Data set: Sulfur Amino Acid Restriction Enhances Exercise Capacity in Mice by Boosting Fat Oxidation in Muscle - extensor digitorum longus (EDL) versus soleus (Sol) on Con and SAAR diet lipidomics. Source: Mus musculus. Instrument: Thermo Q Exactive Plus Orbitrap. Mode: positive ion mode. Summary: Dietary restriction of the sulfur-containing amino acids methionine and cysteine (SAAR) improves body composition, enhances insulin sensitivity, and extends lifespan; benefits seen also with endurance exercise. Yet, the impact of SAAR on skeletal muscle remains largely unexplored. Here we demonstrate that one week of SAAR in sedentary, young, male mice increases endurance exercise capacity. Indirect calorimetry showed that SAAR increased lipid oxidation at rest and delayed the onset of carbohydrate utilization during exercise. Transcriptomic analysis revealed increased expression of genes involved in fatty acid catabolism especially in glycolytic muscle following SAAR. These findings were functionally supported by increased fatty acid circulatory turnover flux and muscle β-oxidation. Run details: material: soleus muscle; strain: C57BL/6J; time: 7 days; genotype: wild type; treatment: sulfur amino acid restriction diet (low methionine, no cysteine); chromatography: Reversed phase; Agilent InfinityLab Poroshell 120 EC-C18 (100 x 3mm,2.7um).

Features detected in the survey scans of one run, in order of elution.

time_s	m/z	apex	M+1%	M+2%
1125	550.591	7.7e5	42	-
1125	633.653	5.1e5	39	-
1125	651.683	3.5e5	-	-
1126	944.753	1.2e6	58	-
1126	720.758	7.0e5	53	-
1126	896.769	4.6e5	67	-
1126	885.772	4.6e5	-	-
1126	930.811	4.6e5	71	-
1126	801.669	4.5e5	-	-
1126	888.707	3.4e5	79	-
1126	637.696	3.2e5	-	-
1128	795.645	2.4e6	51	14
1128	832.738	8.1e5	-	-
1128	845.661	6.6e5	38	-
1128	491.409	4.7e5	-	-
1128	791.405	3.9e5	-	-
1128	904.758	3.5e5	65	-
1128	861.736	3.3e5	-	-
1129	852.706	1.1e6	58	-
1129	910.784	9.0e5	73	-
1129	650.680	7.9e5	-	-
1129	919.598	4.0e5	-	-
1129	865.551	3.6e5	-	-
1129	310.310	3.3e5	-	-
1131	539.481	7.7e5	-	-
1131	922.784	6.8e5	74	-
1131	592.508	5.6e5	57	-
1131	915.724	3.4e5	-	-
1132	567.513	1.4e6	47	-
1132	556.508	1.3e6	34	-
1132	734.774	6.4e5	-	-
1132	573.487	6.3e5	37	-
1132	258.278	5.4e5	-	-
1132	584.540	5.3e5	-	-
1132	962.873	4.5e5	62	-
1132	666.599	4.3e5	-	-
1132	986.874	4.2e5	-	-
1132	626.587	3.9e5	-	-
1132	647.669	3.7e5	-	-
1133	929.713	1.6e6	70	28
